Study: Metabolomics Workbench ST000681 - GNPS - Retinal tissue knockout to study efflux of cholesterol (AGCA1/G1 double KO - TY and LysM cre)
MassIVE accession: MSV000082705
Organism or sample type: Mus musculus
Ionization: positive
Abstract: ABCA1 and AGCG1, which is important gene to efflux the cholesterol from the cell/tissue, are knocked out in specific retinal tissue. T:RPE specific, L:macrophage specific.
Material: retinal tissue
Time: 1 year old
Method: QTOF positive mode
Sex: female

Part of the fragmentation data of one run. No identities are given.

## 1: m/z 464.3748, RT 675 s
#MZ|norm. int.
464.3715|73
442.4079|5
442.3322|92
442.2714|7
442.2388|7
442.2187|5
442.1725|7
442.1079|5
425.3132|100
357.1479|17
337.2152|60
337.1527|5
337.1110|5
301.1374|6
291.2103|6
233.1757|9
175.1322|11
74.0979|93

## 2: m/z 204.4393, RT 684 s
#MZ|norm. int.
187.9781|9
187.1346|7
187.0977|25
186.9937|6
181.9854|14
169.9681|5
169.0872|10
163.9771|32
162.0442|6
151.0779|9
145.9657|8
130.1593|100
127.9562|8
123.0791|8
121.9672|5
118.9429|7

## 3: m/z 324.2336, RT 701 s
#MZ|norm. int.
307.2124|100
307.1756|27
289.2034|93
282.1800|19
279.1715|37
271.1891|12
241.1193|21
231.1593|11
205.0887|11
203.1280|10
191.1270|9
175.1308|9
173.1171|22
149.0252|30
115.0758|35
87.0453|15
59.0520|29
57.0376|9

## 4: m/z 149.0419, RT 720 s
#MZ|norm. int.
121.0299|100
93.0346|10
80.0269|4
65.0411|68

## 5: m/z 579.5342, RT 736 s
#MZ|norm. int.
579.5356|11
301.1421|100

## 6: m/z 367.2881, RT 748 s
#MZ|norm. int.
89.1164|37
88.1134|100

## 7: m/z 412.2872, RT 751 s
#MZ|norm. int.
412.2899|100
395.2657|68
371.1662|18
367.2724|7
233.1761|5
203.1297|6
175.1342|10
87.0448|3
59.0521|6
